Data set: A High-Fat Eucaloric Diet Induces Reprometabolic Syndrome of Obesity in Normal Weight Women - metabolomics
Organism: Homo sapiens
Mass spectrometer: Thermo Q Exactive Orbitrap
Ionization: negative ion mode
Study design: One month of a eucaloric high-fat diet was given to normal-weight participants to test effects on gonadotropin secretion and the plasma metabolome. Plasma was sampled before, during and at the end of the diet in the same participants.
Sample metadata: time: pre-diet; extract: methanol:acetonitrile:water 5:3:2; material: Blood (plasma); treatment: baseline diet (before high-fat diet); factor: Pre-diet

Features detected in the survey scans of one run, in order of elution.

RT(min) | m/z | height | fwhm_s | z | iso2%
3.58 | 148.034 | 8.4e4 | 7 | - | -
3.58 | 295.143 | 7.0e4 | 5 | - | -
3.58 | 94.040 | 3.5e5 | 42 | - | -
3.58 | 106.003 | 2.5e5 | 5 | - | -
3.58 | 72.992 | 1.8e5 | 59 | - | -
3.58 | 77.013 | 1.4e5 | 26 | - | -
3.59 | 101.034 | 8.5e4 | 8 | - | -
3.59 | 92.013 | 8.4e4 | 15 | - | -
3.59 | 83.026 | 7.2e4 | 1 | - | -
3.59 | 175.081 | 5.6e4 | 2 | - | -
3.60 | 306.122 | 1.1e5 | 28 | - | -
3.60 | 768.547 | 8.6e4 | 3 | - | -
3.60 | 834.529 | 7.7e4 | 6 | - | -
3.60 | 702.597 | 7.1e4 | 5 | - | -
3.61 | 107.031 | 6.4e4 | 2 | - | -
3.61 | 106.028 | 1.1e5 | 12 | - | -
3.61 | 112.014 | 9.4e4 | 11 | - | -
3.61 | 238.110 | 9.1e4 | 4 | - | -
3.61 | 248.080 | 9.0e4 | 5 | - | -
3.61 | 96.044 | 7.5e4 | 4 | - | -
3.62 | 102.008 | 3.6e5 | 6 | - | -
3.62 | 103.016 | 1.7e5 | 10 | - | -
3.62 | 195.042 | 1.4e5 | 4 | - | -
3.62 | 128.024 | 1.3e5 | 15 | - | -
3.62 | 79.016 | 9.9e4 | 8 | - | -
3.62 | 131.011 | 8.9e4 | 5 | - | -
3.62 | 153.030 | 7.4e4 | 5 | - | -
3.62 | 159.999 | 1.5e5 | 7 | - | -
3.62 | 117.027 | 1.2e5 | 21 | - | -
3.63 | 119.024 | 4.1e5 | 30 | - | -
3.63 | 116.923 | 3.0e5 | 9 | - | -
3.63 | 162.030 | 1.9e5 | 30 | - | -
3.63 | 127.014 | 1.2e5 | 29 | - | -
3.63 | 187.037 | 1.2e5 | 7 | - | -
3.63 | 106.047 | 1.0e5 | 7 | - | -
3.63 | 150.030 | 4.2e5 | 48 | - | -
3.63 | 145.014 | 4.1e5 | 7 | - | -
3.63 | 132.038 | 4.1e5 | 29 | - | -
3.63 | 123.019 | 3.9e5 | 27 | - | -
3.63 | 197.057 | 3.6e5 | 23 | - | -
3.63 | 186.041 | 3.5e5 | 7 | - | -
3.63 | 136.014 | 3.1e5 | 7 | - | -
3.63 | 137.046 | 3.1e5 | 42 | - | -
3.63 | 85.003 | 3.0e5 | 34 | - | -
3.63 | 151.025 | 2.4e5 | 2 | - | -
3.63 | 213.053 | 2.3e5 | 6 | - | -
3.63 | 177.041 | 2.2e5 | 9 | - | -
3.63 | 121.014 | 2.1e5 | 7 | - | -
3.63 | 172.026 | 1.8e5 | 9 | - | -
3.63 | 175.025 | 1.8e5 | 7 | - | -
3.63 | 167.020 | 1.7e5 | 7 | - | -
3.63 | 160.025 | 1.7e5 | 7 | - | -
3.63 | 190.036 | 1.7e5 | 3 | - | -
3.63 | 198.042 | 1.7e5 | 8 | - | -
3.63 | 189.041 | 1.7e5 | 8 | - | -
3.63 | 148.025 | 1.4e5 | 10 | - | -
3.63 | 126.030 | 1.4e5 | 15 | - | -
3.63 | 224.069 | 1.3e5 | 29 | - | -
3.63 | 204.052 | 1.3e5 | 9 | - | -
3.63 | 202.037 | 1.2e5 | 8 | - | -
3.63 | 124.998 | 1.2e5 | 42 | - | -
3.63 | 140.009 | 1.1e5 | 12 | - | -
3.63 | 206.068 | 1.1e5 | 42 | - | -
3.63 | 225.053 | 1.1e5 | 9 | - | -
3.63 | 160.014 | 9.1e4 | 10 | - | -
3.63 | 254.080 | 8.8e4 | 21 | - | -
3.63 | 139.014 | 8.7e4 | 8 | - | -
3.63 | 171.041 | 8.7e4 | 13 | - | -
3.63 | 128.009 | 8.5e4 | 10 | - | -
3.63 | 176.065 | 7.3e4 | 3 | - | -
3.64 | 121.027 | 4.0e5 | 11 | - | -
3.64 | 133.014 | 3.7e5 | 7 | - | -
3.64 | 67.029 | 3.4e5 | 45 | - | -
3.64 | 156.031 | 3.0e5 | 8 | - | -
3.64 | 109.003 | 2.6e5 | 12 | - | -
3.64 | 165.041 | 2.5e5 | 23 | - | -
3.64 | 120.043 | 2.1e5 | 21 | - | -
3.64 | 80.000 | 1.9e5 | 6 | - | -
3.64 | 114.008 | 1.6e5 | 18 | - | -
3.64 | 107.011 | 1.6e5 | 9 | - | -
3.64 | 130.027 | 1.5e5 | 11 | - | -
3.64 | 161.010 | 1.5e5 | 7 | - | -
3.64 | 149.009 | 1.5e5 | 8 | - | -
3.64 | 183.042 | 1.3e5 | 11 | - | -
3.64 | 236.069 | 1.3e5 | 7 | - | -
3.64 | 82.016 | 1.2e5 | 5 | - | -
3.64 | 109.998 | 1.2e5 | 12 | - | -
3.64 | 157.015 | 1.2e5 | 10 | - | -
3.64 | 216.052 | 1.2e5 | 24 | - | -
3.64 | 96.019 | 1.2e5 | 8 | - | -
3.64 | 105.019 | 1.2e5 | 6 | - | -
3.64 | 106.011 | 1.1e5 | 8 | - | -
3.64 | 180.041 | 1.1e5 | 10 | - | -
3.64 | 221.058 | 1.0e5 | 17 | - | -
3.64 | 154.025 | 9.7e4 | 13 | - | -
3.64 | 99.990 | 8.4e4 | 5 | - | -
3.64 | 192.088 | 7.8e4 | 5 | - | -
3.64 | 181.036 | 7.5e4 | 2 | - | -
3.64 | 146.022 | 7.3e4 | 2 | - | -
3.64 | 190.109 | 7.1e4 | 6 | - | -
3.64 | 185.046 | 2.0e5 | 20 | - | -
3.64 | 142.015 | 1.9e5 | 7 | - | -
3.64 | 259.095 | 8.2e4 | 17 | - | -
3.66 | 199.037 | 1.0e5 | 6 | - | -
3.66 | 117.932 | 9.4e4 | 6 | - | -
3.66 | 189.097 | 6.7e4 | 4 | - | -
3.66 | 271.095 | 6.6e4 | 4 | - | -
3.67 | 162.041 | 2.2e5 | 9 | - | -
3.67 | 148.014 | 1.8e5 | 7 | - | -
3.67 | 121.003 | 1.7e5 | 22 | - | -
3.67 | 144.030 | 1.5e5 | 10 | - | -
3.67 | 239.069 | 1.1e5 | 16 | - | -
3.67 | 149.035 | 8.6e4 | 21 | - | -
3.67 | 262.988 | 6.5e4 | 2 | - | -
3.67 | 192.052 | 6.3e4 | 2 | - | -
3.67 | 240.064 | 6.1e4 | 3 | - | -
3.67 | 200.057 | 3.3e5 | 31 | - | -
3.67 | 116.931 | 3.3e5 | 6 | - | -
3.67 | 185.057 | 3.0e5 | 26 | - | -
3.67 | 119.048 | 2.3e5 | 27 | - | -
3.67 | 135.019 | 2.3e5 | 35 | - | -
3.67 | 119.043 | 2.2e5 | 45 | - | -
3.67 | 227.068 | 1.8e5 | 17 | - | -
3.67 | 205.966 | 1.6e5 | 5 | - | -
3.67 | 145.038 | 1.5e5 | 26 | - | -
3.67 | 201.052 | 1.1e5 | 9 | - | -
3.67 | 266.080 | 8.0e4 | 3 | - | -
3.67 | 108.040 | 7.9e4 | 4 | - | -
3.67 | 162.086 | 7.7e4 | 9 | - | -
3.67 | 109.014 | 7.7e4 | 10 | - | -
3.67 | 160.087 | 7.5e4 | 9 | - | -
3.67 | 215.057 | 7.1e4 | 5 | - | -
3.68 | 158.975 | 1.8e5 | 14 | - | -
3.68 | 112.014 | 9.3e4 | 7 | - | -
3.68 | 200.077 | 7.6e4 | 6 | - | -
3.68 | 139.025 | 6.9e4 | 2 | - | -
3.69 | 109.022 | 6.7e4 | 2 | - | -
3.70 | 144.019 | 3.1e5 | 4 | - | -
3.70 | 181.051 | 2.3e5 | 14 | - | -
3.70 | 171.030 | 2.3e5 | 2 | - | -
3.70 | 158.035 | 2.2e5 | 16 | - | -
3.70 | 182.950 | 2.1e5 | 7 | - | -
3.70 | 209.058 | 2.0e5 | 14 | - | -
3.70 | 168.031 | 1.9e5 | 4 | - | -
3.70 | 144.043 | 1.9e5 | 11 | - | -
3.70 | 167.035 | 1.8e5 | 2 | - | -
3.70 | 132.030 | 1.8e5 | 12 | - | -
3.70 | 199.081 | 1.7e5 | 4 | - | -
3.70 | 184.026 | 1.4e5 | 10 | - | -
3.70 | 140.024 | 1.4e5 | 12 | - | -
3.70 | 140.939 | 1.3e5 | 9 | - | -
3.70 | 106.047 | 1.0e5 | 5 | - | -
3.70 | 265.121 | 9.0e4 | 8 | - | -
3.70 | 212.077 | 8.9e4 | 8 | - | -
3.70 | 215.093 | 8.8e4 | 9 | - | -
3.70 | 129.032 | 8.6e4 | 1 | - | -
3.70 | 201.041 | 8.1e4 | 3 | - | -
3.70 | 262.988 | 7.5e4 | 3 | - | -
3.70 | 224.058 | 7.0e4 | 2 | - | -
3.70 | 100.022 | 7.0e4 | 5 | - | -
3.70 | 256.132 | 6.8e4 | 2 | - | -
3.70 | 163.098 | 6.5e4 | 2 | - | -
3.70 | 207.042 | 5.7e4 | 3 | - | -
3.71 | 156.944 | 2.1e5 | 9 | - | -
3.71 | 117.931 | 1.2e5 | 9 | - | -
3.71 | 245.116 | 8.3e4 | 3 | - | -
3.71 | 186.066 | 6.1e4 | 2 | - | -
3.71 | 158.059 | 5.4e4 | 3 | - | -
3.72 | 467.287 | 8.6e4 | 6 | - | -
3.72 | 534.355 | 7.6e4 | 4 | - | -
3.72 | 100.925 | 6.9e4 | 5 | - | -
3.72 | 417.341 | 6.3e4 | 4 | - | -
3.72 | 192.082 | 5.8e4 | 3 | - | -
3.72 | 174.933 | 1.2e5 | 7 | - | -
3.72 | 114.948 | 8.7e4 | 7 | - | -
3.72 | 137.939 | 5.5e4 | 4 | - | -
3.73 | 147.055 | 8.0e4 | 8 | - | -
3.73 | 253.217 | 6.7e4 | 4 | - | -
3.73 | 139.014 | 5.4e4 | 3 | - | -
3.74 | 132.922 | 2.1e5 | 8 | - | -
3.74 | 248.080 | 1.2e5 | 4 | - | -
3.74 | 167.045 | 5.0e4 | 2 | - | -
3.74 | 885.551 | 4.0e5 | 4 | 1 | 21
3.74 | 201.957 | 1.3e5 | 12 | - | -
3.74 | 151.070 | 8.7e4 | 4 | - | -
3.74 | 206.076 | 8.6e4 | 1 | - | -
3.74 | 124.058 | 8.0e4 | 4 | - | -
3.74 | 142.943 | 6.8e4 | 4 | - | -
3.74 | 139.061 | 6.7e4 | 5 | - | -
3.74 | 176.065 | 6.5e4 | 3 | - | -
3.74 | 66.016 | 6.2e4 | 17 | - | -
3.74 | 125.928 | 4.9e4 | 2 | - | -
3.75 | 346.993 | 4.0e5 | 4 | - | -
3.75 | 194.049 | 1.6e5 | 3 | - | -
3.75 | 178.066 | 1.1e5 | 4 | - | -
3.75 | 185.074 | 9.3e4 | 3 | - | -
3.75 | 473.386 | 7.5e4 | 6 | - | -
3.75 | 288.073 | 1.6e5 | 1 | - | -
3.75 | 87.839 | 8.6e4 | 2 | - | -
3.75 | 147.075 | 8.3e4 | 6 | - | -
3.75 | 168.077 | 6.7e4 | 3 | - | -
3.75 | 111.038 | 6.3e4 | 3 | - | -
3.76 | 137.071 | 1.0e5 | 5 | - | -
3.76 | 866.466 | 9.0e4 | 2 | - | -
3.76 | 748.530 | 5.8e4 | 4 | - | -
3.76 | 861.552 | 4.9e4 | 3 | - | -
3.77 | 742.540 | 3.9e5 | 4 | 1 | -
3.77 | 890.593 | 3.1e5 | 5 | 1 | -
3.77 | 794.572 | 2.1e5 | 3 | 1 | -
3.77 | 134.893 | 2.0e5 | 3 | - | -
3.77 | 922.492 | 1.4e5 | 5 | 1 | -
3.77 | 700.530 | 1.3e5 | 4 | 1 | -
3.77 | 890.466 | 9.8e4 | 3 | - | -
3.77 | 724.530 | 8.0e4 | 4 | - | -
3.77 | 85.173 | 7.6e4 | 2 | - | -
3.77 | 698.514 | 6.7e4 | 2 | - | -
3.77 | 87.951 | 5.7e4 | 2 | - | -
3.77 | 86.062 | 5.3e4 | 2 | - | -
3.77 | 716.525 | 2.1e5 | 4 | 1 | -
3.77 | 96.066 | 7.8e4 | 1 | - | -
3.78 | 160.935 | 3.9e5 | 5 | - | -
3.78 | 256.847 | 2.9e5 | 3 | - | -
3.78 | 840.577 | 1.5e5 | 5 | 1 | -
3.78 | 816.579 | 1.3e5 | 5 | 1 | -
3.78 | 94.508 | 9.1e4 | 2 | - | -
3.78 | 257.847 | 7.0e4 | 3 | - | -
3.78 | 207.105 | 6.6e4 | 5 | - | -
3.78 | 201.906 | 6.6e4 | 6 | - | -
3.78 | 161.935 | 6.0e4 | 4 | - | -
3.78 | 351.203 | 1.5e5 | 3 | 1 | -
3.78 | 858.527 | 9.4e4 | 3 | - | -
3.78 | 105.018 | 7.5e4 | 16 | - | -
3.78 | 164.034 | 7.4e4 | 2 | - | -
3.79 | 876.577 | 4.3e5 | 3 | 1 | 17
3.79 | 91.002 | 4.1e5 | 2 | - | -
3.79 | 285.084 | 3.1e5 | 3 | - | -
3.79 | 826.562 | 2.3e5 | 3 | 1 | -
3.79 | 94.509 | 1.2e5 | 2 | - | -
3.79 | 804.577 | 1.1e5 | 3 | 1 | -
3.79 | 828.576 | 9.5e4 | 3 | - | -
3.79 | 252.904 | 7.5e4 | 2 | - | -
3.79 | 94.620 | 5.9e4 | 3 | - | -
3.79 | 854.593 | 5.6e4 | 3 | - | -
3.79 | 320.891 | 4.8e4 | 2 | - | -
3.79 | 830.592 | 3.0e4 | 3 | - | -
3.79 | 180.972 | 3.6e5 | 2 | - | -
3.79 | 248.961 | 3.1e5 | 2 | - | -
3.79 | 128.958 | 2.5e5 | 3 | - | -
3.79 | 101.932 | 2.3e5 | 4 | - | -
3.79 | 173.056 | 2.3e5 | 1 | - | -
3.79 | 778.562 | 2.2e5 | 3 | 1 | -
3.79 | 802.562 | 2.0e5 | 3 | 1 | -
3.79 | 524.279 | 1.9e5 | 3 | 1 | -
3.79 | 918.549 | 1.8e5 | 2 | 1 | -
3.79 | 116.034 | 1.8e5 | 2 | - | -
3.79 | 387.115 | 1.5e5 | 1 | - | -
3.79 | 145.923 | 1.4e5 | 4 | - | -
3.79 | 330.964 | 1.2e5 | 2 | - | -
3.79 | 316.948 | 1.2e5 | 2 | - | -
3.79 | 159.040 | 1.1e5 | 1 | - | -
3.79 | 98.938 | 1.1e5 | 4 | - | -
3.79 | 154.996 | 9.6e4 | 2 | - | -
3.79 | 102.018 | 8.2e4 | 4 | - | -
3.79 | 857.677 | 6.3e4 | 3 | - | -
3.79 | 274.886 | 6.2e4 | 1 | - | -
3.79 | 185.915 | 6.1e4 | 3 | - | -
3.79 | 747.568 | 6.0e4 | 3 | - | -
3.79 | 130.050 | 5.6e4 | 2 | - | -
3.79 | 142.928 | 5.1e4 | 4 | - | -
3.79 | 342.873 | 5.1e4 | 1 | - | -
3.79 | 102.931 | 5.0e4 | 5 | - | -
3.79 | 202.047 | 5.0e4 | 1 | - | -
3.79 | 264.935 | 4.8e4 | 1 | - | -
3.79 | 84.989 | 3.8e4 | 2 | - | -
3.79 | 266.919 | 3.5e4 | 3 | - | -
3.79 | 831.661 | 3.3e4 | 2 | - | -
3.80 | 564.331 | 4.1e5 | 3 | 1 | -
3.80 | 262.976 | 2.0e5 | 2 | - | -
3.80 | 194.988 | 1.9e5 | 3 | - | -
3.80 | 342.000 | 1.4e5 | 2 | - | -
3.80 | 634.335 | 1.2e5 | 2 | 1 | -
3.80 | 480.310 | 1.2e5 | 5 | 1 | -
3.80 | 636.351 | 1.2e5 | 3 | 1 | -
3.80 | 478.295 | 1.2e5 | 4 | - | -
3.80 | 102.955 | 1.0e5 | 3 | - | -
3.80 | 129.975 | 8.1e4 | 3 | - | -
3.80 | 341.110 | 8.1e4 | 2 | - | -
3.80 | 117.054 | 6.8e4 | 10 | - | -
3.80 | 276.992 | 6.2e4 | 2 | - | -
3.80 | 167.020 | 6.0e4 | 4 | - | -
3.80 | 241.145 | 5.5e4 | 7 | - | -
3.80 | 506.325 | 5.5e4 | 5 | - | -
3.80 | 401.131 | 5.3e4 | 2 | - | -
3.80 | 216.062 | 4.7e4 | 1 | - | -
3.80 | 342.998 | 4.2e4 | 2 | - | -
3.80 | 278.950 | 4.2e4 | 2 | - | -
3.80 | 171.047 | 4.0e4 | 14 | - | -
3.80 | 810.530 | 3.7e4 | 3 | - | -
3.80 | 344.980 | 3.4e4 | 2 | - | -
3.81 | 347.004 | 4.2e5 | 3 | - | -
3.81 | 588.332 | 2.7e5 | 4 | 1 | -
3.81 | 71.012 | 2.2e5 | 15 | - | -
3.81 | 348.998 | 1.5e5 | 3 | - | -
3.81 | 476.279 | 1.0e5 | 3 | - | -
3.81 | 539.227 | 8.6e4 | 2 | - | -
3.81 | 932.565 | 8.3e4 | 3 | - | -
3.81 | 650.367 | 7.4e4 | 5 | - | -
3.81 | 648.351 | 7.3e4 | 3 | - | -
3.81 | 131.070 | 6.2e4 | 7 | - | -
3.81 | 203.082 | 5.3e4 | 2 | - | -
3.81 | 786.531 | 4.6e4 | 5 | - | -
3.81 | 160.024 | 4.2e4 | 4 | - | -
3.81 | 189.016 | 4.1e4 | 3 | - | -
3.81 | 203.067 | 3.8e4 | 2 | - | -
3.81 | 694.395 | 3.6e4 | 2 | - | -
3.81 | 130.956 | 2.6e4 | 3 | - | -
3.81 | 348.001 | 4.0e5 | 3 | - | -
3.81 | 578.347 | 2.4e5 | 4 | - | -
3.81 | 155.991 | 2.4e5 | 1 | - | -
3.81 | 172.997 | 2.1e5 | 3 | - | -
3.81 | 792.579 | 9.9e4 | 7 | - | -
3.81 | 209.004 | 9.3e4 | 3 | - | -
3.81 | 173.994 | 8.9e4 | 30 | - | -
3.81 | 170.006 | 6.5e4 | 2 | - | -
3.81 | 761.583 | 5.8e4 | 5 | - | -
3.81 | 639.281 | 3.3e4 | 2 | - | -
3.81 | 680.415 | 2.9e4 | 2 | - | -
3.82 | 142.974 | 2.0e5 | 3 | - | -
3.82 | 116.936 | 3.5e4 | 2 | - | -
3.82 | 156.990 | 2.7e5 | 3 | - | -
3.82 | 198.931 | 8.6e4 | 8 | - | -
3.82 | 137.023 | 7.4e4 | 7 | - | -
3.82 | 138.970 | 4.6e4 | 4 | - | -
3.82 | 114.948 | 4.5e4 | 4 | - | -
3.82 | 115.002 | 4.3e4 | 13 | - | -
3.82 | 223.020 | 4.3e4 | 3 | - | -
3.82 | 171.019 | 4.2e4 | 8 | - | -
3.82 | 351.998 | 4.1e4 | 3 | - | -
3.82 | 302.964 | 3.9e4 | 6 | - | -
3.82 | 140.034 | 3.8e4 | 6 | - | -
3.82 | 652.384 | 3.7e4 | 3 | - | -
3.82 | 200.057 | 3.2e4 | 4 | - | -
3.83 | 519.261 | 3.5e5 | 2 | 1 | -
3.83 | 602.347 | 3.2e5 | 3 | 1 | -
3.83 | 344.006 | 2.2e5 | 7 | - | -
3.83 | 272.884 | 2.0e5 | 11 | - | -
3.83 | 192.911 | 1.5e5 | 23 | - | -
3.83 | 156.944 | 1.5e5 | 4 | - | -
3.83 | 165.018 | 1.1e5 | 6 | - | -
3.83 | 241.092 | 1.1e5 | 5 | - | -
3.83 | 638.278 | 8.7e4 | 5 | - | -
3.83 | 145.032 | 8.0e4 | 8 | - | -
3.83 | 213.085 | 5.2e4 | 6 | - | -
3.83 | 793.583 | 4.7e4 | 6 | - | -
3.83 | 299.045 | 4.5e4 | 9 | - | -
3.83 | 664.383 | 4.5e4 | 5 | - | -
3.83 | 162.019 | 4.1e4 | 4 | - | -
3.83 | 199.170 | 3.4e4 | 3 | - | -
3.83 | 297.153 | 2.9e4 | 3 | - | -
3.83 | 215.009 | 1.0e5 | 14 | - | -
3.83 | 640.294 | 7.5e4 | 6 | 1 | -
3.83 | 114.055 | 6.6e4 | 4 | - | -
3.83 | 124.058 | 5.3e4 | 10 | - | -
3.83 | 142.050 | 4.6e4 | 3 | - | -
3.83 | 113.023 | 4.2e4 | 5 | - | -
3.84 | 241.217 | 3.9e4 | 4 | - | -
3.84 | 552.332 | 3.7e4 | 3 | - | -
3.84 | 175.079 | 3.4e4 | 3 | - | -
3.85 | 281.249 | 2.1e5 | 5 | 1 | -
3.85 | 122.032 | 1.1e5 | 5 | - | -
3.85 | 256.236 | 1.0e5 | 5 | - | -
3.85 | 171.498 | 8.9e4 | 7 | - | -
3.85 | 157.086 | 8.2e4 | 15 | - | -
3.85 | 584.384 | 6.6e4 | 5 | - | -
3.85 | 227.202 | 6.3e4 | 6 | - | -
3.85 | 284.268 | 5.8e4 | 4 | - | -
3.85 | 217.046 | 5.8e4 | 6 | - | -
3.85 | 171.077 | 5.4e4 | 10 | - | -
3.85 | 269.213 | 4.9e4 | 2 | - | -
3.85 | 339.928 | 3.9e4 | 7 | - | -
3.85 | 508.341 | 3.8e4 | 3 | - | -
3.85 | 208.934 | 3.8e4 | 4 | - | -
3.85 | 240.077 | 3.6e4 | 6 | - | -
3.85 | 196.910 | 3.5e4 | 3 | - | -
3.85 | 239.078 | 3.9e5 | 13 | - | -
3.85 | 500.279 | 3.1e5 | 4 | 1 | -
3.85 | 145.061 | 1.1e5 | 4 | - | -
3.85 | 143.070 | 9.6e4 | 15 | - | -
3.85 | 88.039 | 9.4e4 | 4 | - | -
3.85 | 365.219 | 7.8e4 | 3 | - | -
3.85 | 152.082 | 6.8e4 | 9 | - | -
3.86 | 521.276 | 3.0e5 | 3 | 1 | -
3.86 | 131.081 | 3.0e5 | 7 | - | -
3.86 | 279.233 | 7.5e4 | 7 | - | -
3.86 | 137.071 | 6.6e4 | 12 | - | -
3.86 | 297.244 | 5.8e4 | 3 | - | -
3.86 | 253.217 | 5.7e4 | 5 | - | -
3.86 | 116.914 | 5.3e4 | 6 | - | -
3.86 | 203.030 | 4.7e4 | 6 | - | -
3.86 | 305.198 | 4.0e4 | 3 | - | -
